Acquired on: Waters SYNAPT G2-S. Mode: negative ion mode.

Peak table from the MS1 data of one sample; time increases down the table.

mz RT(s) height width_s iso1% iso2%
720.369 606 1.5e3 32 - -
834.443 606 1.2e3 20 42 -
814.430 606 1.1e3 45 - -
889.473 606 8.2e2 16 - -
596.323 606 7.6e2 10 - -
953.519 606 6.8e2 9 - -
279.163 606 6.4e2 7 - -
353.215 607 1.4e3 8 - -
592.325 607 8.5e2 19 - -
695.352 607 8.5e2 10 - -
752.513 607 8.0e2 30 - -
740.404 608 1.7e3 22 - -
998.513 608 1.5e3 41 - -
927.496 608 1.3e3 22 - -
778.527 608 1.2e3 31 - -
897.492 608 9.8e2 8 - -
777.412 608 8.6e2 25 - -
624.314 608 8.3e2 31 - -
660.350 608 7.3e2 5 - -
833.442 609 2.2e3 22 - -
764.402 609 9.6e2 38 - -
900.494 609 9.2e2 18 - -
345.243 610 1.4e3 5 - -
497.288 610 7.3e2 12 - -
391.225 610 7.2e2 9 - -
530.301 611 3.1e3 5 - -
989.688 611 1.6e3 4 - -
863.457 611 1.5e3 6 - -
865.435 611 1.3e3 12 - -
935.543 611 1.0e3 27 - -
856.503 611 1.0e3 39 - -
652.344 611 8.0e2 22 - -
793.499 611 7.5e2 13 - -
692.619 611 6.6e2 8 - -
112.986 611 5.9e2 4 - -
650.332 611 5.7e2 6 - -
890.461 612 2.3e3 57 - -
814.559 612 2.2e3 6 59 -
520.376 612 1.8e3 19 - -
680.372 612 1.3e3 6 - -
751.543 612 9.8e2 7 - -
638.330 612 8.9e2 39 - -
880.451 612 6.6e2 19 - -
610.333 613 2.8e3 6 32 -
679.362 613 1.8e3 15 - -
718.355 613 1.6e3 30 - -
831.656 613 7.5e2 16 - -
962.490 614 1.3e3 53 - -
596.293 614 1.2e3 16 - -
714.508 614 1.0e3 8 - -
840.444 615 2.0e3 19 47 -
969.541 615 2.0e3 38 48 -
923.506 615 1.8e3 14 - -
878.585 615 8.2e2 38 - -
321.239 617 3.0e3 19 - -
843.464 617 1.6e3 28 - -
807.428 617 1.3e3 27 - -
900.510 617 1.2e3 11 - -
929.485 617 1.1e3 26 - -
922.497 617 1.0e3 18 - -
953.518 617 8.8e2 7 - -
278.187 617 5.0e2 6 - -
952.541 618 3.0e3 37 - -
864.446 618 2.9e3 39 - -
846.436 618 2.5e3 30 - -
850.460 618 2.4e3 4 45 -
927.517 618 1.7e3 31 62 -
895.472 618 1.5e3 36 - -
694.391 618 1.2e3 7 - -
419.256 618 9.8e2 58 - -
463.285 618 9.5e2 16 - -
604.233 618 8.3e2 5 - -
634.370 618 7.5e2 22 - -
904.524 618 6.6e2 23 - -
874.468 619 3.2e3 20 - -
735.370 619 2.9e3 24 - -
880.597 619 2.1e3 4 - -
838.430 619 2.1e3 67 72 -
295.228 619 1.8e3 15 - -
134.895 619 1.3e3 33 - -
534.261 619 1.2e3 5 - -
891.517 619 1.1e3 11 - -
624.350 619 1.1e3 8 - -
831.498 619 9.4e2 50 - -
815.431 619 9.2e2 50 - -
576.329 619 7.6e2 4 - -
791.423 619 6.7e2 20 - -
296.616 619 4.9e2 9 - -
979.498 620 3.4e3 53 57 -
877.503 620 3.3e3 72 49 -
750.535 620 2.9e3 16 - -
538.313 620 2.2e3 4 - -
916.519 620 1.5e3 58 - -
903.536 620 1.4e3 8 - -
872.453 620 1.4e3 29 - -
874.497 620 1.2e3 26 - -
889.465 620 1.2e3 10 - -
694.355 620 1.2e3 25 - -
860.488 620 1.1e3 21 - -
818.532 620 1.1e3 31 - -
873.511 620 1.1e3 27 - -
910.470 620 1.0e3 13 - -
973.523 620 1.0e3 33 - -
971.509 620 9.2e2 42 - -
858.617 620 8.6e2 12 - -
521.288 620 7.6e2 26 - -
474.285 620 7.6e2 40 - -
719.359 620 6.7e2 25 - -
311.168 620 6.5e2 38 - -
845.513 620 6.5e2 11 - -
880.500 620 6.4e2 7 - -
580.360 621 2.6e3 62 - -
789.416 621 2.6e3 25 - -
817.503 621 2.1e3 7 - -
917.523 621 1.6e3 6 52 -
921.493 621 1.4e3 46 - -
815.484 621 1.4e3 20 - -
822.528 621 1.3e3 17 - -
946.492 621 1.3e3 67 - -
669.360 621 1.3e3 10 44 -
381.246 621 1.2e3 11 - -
891.461 621 1.2e3 6 - -
863.420 621 1.0e3 7 - -
924.514 621 1.0e3 57 - -
906.459 621 9.6e2 8 - -
936.515 621 9.5e2 15 - -
900.493 621 9.4e2 33 - -
934.504 621 8.7e2 8 - -
632.355 621 8.7e2 24 - -
626.330 621 8.4e2 29 - -
865.426 621 7.8e2 6 - -
779.488 621 6.8e2 11 - -
702.397 621 6.7e2 10 - -
778.417 621 6.7e2 9 - -
889.503 621 5.7e2 11 - -
888.447 622 1.2e3 60 - -
824.431 622 1.2e3 11 - -
923.478 622 9.2e2 11 - -
989.518 622 8.8e2 32 - -
840.577 623 2.0e3 4 - -
734.384 623 8.9e2 22 - -
495.309 623 8.4e2 20 - -
863.488 623 6.5e2 8 - -
926.521 624 1.7e3 13 - -
929.500 624 1.5e3 57 - -
844.469 624 9.7e2 29 - -
893.473 624 8.5e2 14 - -
944.475 624 8.0e2 38 - -
662.329 625 2.2e3 26 - -
861.500 625 1.2e3 28 - -
387.217 625 1.1e3 26 - -
962.475 625 1.0e3 12 - -
891.522 625 9.6e2 41 - -
765.415 625 8.3e2 14 - -
928.481 625 8.2e2 42 - -
816.516 625 6.5e2 11 - -
613.335 625 5.1e2 7 - -
935.509 626 1.6e3 29 - -
934.444 626 1.5e3 32 - -
524.334 626 1.4e3 9 - -
322.231 626 9.5e2 20 - -
924.508 626 8.6e2 20 - -
708.244 626 7.1e2 19 - -
719.533 626 5.8e2 17 - -
816.432 626 4.5e2 12 - -
953.550 628 1.6e3 40 - -
638.365 628 1.5e3 5 - -
933.486 628 1.4e3 18 - -
790.418 628 1.2e3 29 - -
753.416 628 9.4e2 36 - -
692.375 628 8.1e2 12 - -
526.351 629 2.3e3 5 - -
732.370 629 2.2e3 33 48 -
915.517 629 2.1e3 67 - -
705.379 629 2.0e3 34 - -
910.491 629 1.9e3 44 39 -
960.457 629 1.8e3 34 - -
554.344 629 1.8e3 8 - -
423.287 629 1.7e3 49 - -
889.449 629 1.0e3 17 - -
874.509 629 7.7e2 11 - -
796.538 629 7.6e2 16 - -
493.298 629 6.8e2 5 - -
955.513 629 6.3e2 10 - -
707.395 629 5.9e2 20 - -
614.267 629 5.4e2 7 - -
873.458 630 1.5e3 38 - -
347.259 630 1.4e3 5 - -
935.527 630 1.4e3 7 - -
906.420 630 1.2e3 25 - -
624.343 630 7.6e2 15 - -
917.496 630 7.2e2 9 - -
720.405 630 7.1e2 6 - -
945.474 630 6.8e2 7 - -
895.453 630 6.7e2 19 - -
889.475 630 5.6e2 8 - -
438.270 631 2.0e3 14 34 -
893.494 631 1.7e3 39 - -
926.489 631 1.0e3 23 - -
920.440 631 7.3e2 20 - -
821.498 631 6.4e2 5 - -
908.533 631 5.7e2 9 - -
943.477 631 5.6e2 8 - -
935.446 631 5.3e2 25 - -
365.269 632 2.4e3 4 - -
926.519 632 1.3e3 16 - -
663.333 632 9.8e2 44 - -
845.439 632 9.8e2 5 - -
903.483 632 9.1e2 34 - -
850.438 632 8.4e2 10 - -
870.541 632 7.6e2 30 - -
495.271 632 5.6e2 5 - -
678.397 632 5.1e2 12 - -
933.440 633 2.4e3 30 - -
504.308 633 2.2e3 6 - -
489.276 633 2.0e3 6 29 -
905.498 633 1.1e3 29 - -
283.110 633 8.7e2 5 - -
917.516 633 6.5e2 9 - -
535.302 633 5.8e2 15 - -
825.448 633 5.2e2 9 - -
702.355 633 5.0e2 9 - -
505.240 634 2.3e3 4 - -
562.222 634 1.8e3 5 - -
932.470 634 1.1e3 37 - -
724.402 634 8.6e2 9 - -
919.549 634 8.1e2 42 - -
936.504 634 7.7e2 12 - -
533.290 634 7.2e2 20 - -
959.451 635 3.2e3 32 - -
464.312 635 1.9e3 5 - -
706.388 635 1.5e3 29 - -
927.525 635 1.1e3 6 - -
927.492 635 8.7e2 12 - -
968.435 635 5.2e2 13 - -
616.361 635 5.2e2 12 - -
592.359 636 2.5e3 5 - -
966.427 636 2.3e3 33 - -
764.550 636 8.3e2 29 - -
905.512 636 7.9e2 40 - -
501.244 636 7.9e2 4 - -
836.420 636 6.9e2 39 - -
762.414 636 6.7e2 12 - -
664.382 636 4.7e2 5 - -
930.498 637 1.6e3 52 - -
894.459 637 1.4e3 42 - -
840.437 637 1.2e3 23 - -
874.549 637 1.0e3 7 - -
907.423 637 6.8e2 17 - -
117.929 637 6.5e2 16 - -
530.322 637 5.8e2 7 - -
676.344 639 2.4e3 29 38 -
887.542 639 1.3e3 59 - -
552.329 639 1.0e3 29 - -
822.518 639 9.8e2 27 - -
858.622 639 8.0e2 7 - -
493.331 639 7.8e2 46 - -
842.513 639 7.4e2 5 - -
845.424 639 7.3e2 7 - -
875.528 639 7.2e2 19 - -
883.425 639 5.6e2 7 - -
759.388 639 5.0e2 10 - -
824.468 639 4.6e2 12 - -
899.524 640 1.8e3 54 78 -
690.360 640 1.5e3 35 43 -
331.231 640 1.5e3 26 - -
927.516 640 1.0e3 12 71 -
581.364 640 9.5e2 49 - -
892.522 640 8.8e2 35 - -
860.485 640 7.5e2 10 - -
491.318 640 7.2e2 17 - -
846.523 640 6.5e2 7 - -
922.493 640 4.9e2 11 - -
763.408 640 4.1e2 7 - -
917.534 641 1.5e3 33 - -
818.504 641 1.3e3 34 - -
607.379 641 1.1e3 66 - -
804.517 641 1.1e3 9 65 -
953.528 641 6.9e2 16 - -
913.485 641 6.0e2 9 - -
878.584 641 5.1e2 14 - -
746.386 642 1.1e3 47 - -
967.430 642 1.1e3 36 - -
917.499 642 8.4e2 16 - -
795.509 642 8.2e2 21 - -
781.491 642 7.9e2 8 - -
660.350 642 7.4e2 26 - -
874.505 643 1.3e3 4 - -
833.557 643 1.3e3 10 - -
753.383 643 9.1e2 19 - -
903.530 643 8.2e2 11 - -
906.490 643 8.0e2 13 - -
862.512 643 7.5e2 18 - -
828.476 643 6.4e2 16 - -
199.091 643 5.5e2 7 - -
538.314 643 5.1e2 13 - -
876.563 643 5.0e2 5 - -
870.478 643 5.0e2 7 - -
563.246 644 3.3e3 4 - -
895.528 644 1.5e3 65 - -
910.485 644 1.4e3 14 38 -
395.257 644 1.2e3 26 - -
919.439 644 1.0e3 31 - -
852.471 644 7.5e2 12 - -
902.542 645 3.4e3 36 - -
593.290 645 8.0e2 4 - -
925.480 645 7.7e2 15 - -
692.375 645 6.7e2 18 - -
469.306 645 5.0e2 11 - -
606.376 646 2.8e3 78 - -
836.538 646 2.6e3 8 - -
796.518 646 1.2e3 12 - -
490.356 646 1.2e3 15 - -
934.488 646 1.0e3 18 - -
861.430 646 7.8e2 23 - -
908.525 646 7.6e2 14 - -
874.576 646 7.4e2 12 - -
882.423 646 7.0e2 30 - -
826.476 646 7.0e2 8 - -
907.423 646 5.6e2 9 - -
773.582 646 5.1e2 21 - -
909.544 647 2.8e3 70 60 -
750.544 647 2.1e3 14 - -
863.422 647 1.5e3 16 - -
449.303 647 1.3e3 36 - -
845.518 647 1.0e3 18 - -
818.493 647 9.9e2 12 - -
507.313 647 9.6e2 10 - -
849.497 647 6.8e2 9 - -
870.512 647 5.6e2 8 - -
642.359 648 1.9e3 7 - -
893.477 648 1.1e3 32 - -
846.531 648 1.0e3 9 - -
635.337 648 1.0e3 48 - -
877.475 648 7.8e2 9 - -
719.392 648 7.4e2 20 - -
774.417 648 6.5e2 21 - -
842.533 648 6.4e2 9 - -
876.519 648 6.4e2 12 - -
882.515 650 2.6e3 54 - -
898.496 650 1.8e3 13 - -
695.463 650 1.5e3 25 - -
907.526 650 1.2e3 80 78 -
621.367 650 1.1e3 18 59 -
933.476 650 1.0e3 19 - -
896.533 650 8.8e2 88 - -
795.503 650 6.3e2 9 - -
803.514 650 5.7e2 9 - -
297.243 651 1.8e3 5 - -
758.385 651 1.1e3 53 - -
804.509 651 1.1e3 10 - -
746.413 651 9.6e2 9 - -
879.505 651 6.4e2 32 - -
634.334 652 2.6e3 38 - -
929.489 652 1.2e3 13 - -
894.498 652 1.1e3 78 - -
858.466 652 9.4e2 41 - -
844.490 652 8.3e2 14 - -
911.551 652 7.7e2 49 - -
99.926 652 4.9e2 9 - -
548.296 653 2.5e3 4 - -
471.265 653 1.3e3 16 - -
823.545 653 1.0e3 25 - -
844.529 653 8.5e2 10 - -
890.502 653 8.2e2 12 - -
805.492 653 7.8e2 6 - -
895.459 653 7.5e2 25 - -
858.594 653 5.8e2 10 - -
906.509 653 5.3e2 10 - -
857.456 653 4.9e2 4 - -
944.468 653 4.2e2 5 - -
829.575 654 2.8e3 127 - -
816.521 654 1.1e3 20 - -
903.552 654 1.1e3 61 - -
882.494 654 6.3e2 7 - -
721.495 654 6.2e2 9 - -
796.507 654 5.6e2 6 - -
860.450 654 5.1e2 21 - -
927.528 654 4.5e2 4 - -
869.535 655 1.5e3 12 - -
897.490 655 1.5e3 35 - -
796.531 655 1.4e3 10 - -
872.452 655 1.1e3 32 - -
903.501 655 9.8e2 11 - -
797.586 655 8.4e2 54 - -
832.660 655 6.6e2 14 - -
594.340 655 6.4e2 7 - -
932.466 655 5.6e2 16 - -
733.500 655 4.2e2 12 - -
744.406 656 2.9e3 38 - -
840.458 656 1.8e3 7 - -
769.504 656 1.6e3 9 - -
718.391 656 1.2e3 42 - -
844.463 656 9.1e2 35 - -
873.534 656 7.4e2 25 - -
281.248 656 7.0e2 16 - -
799.534 656 7.0e2 9 - -
821.500 656 6.7e2 13 - -
837.522 656 6.5e2 5 - -
746.555 656 6.4e2 25 - -
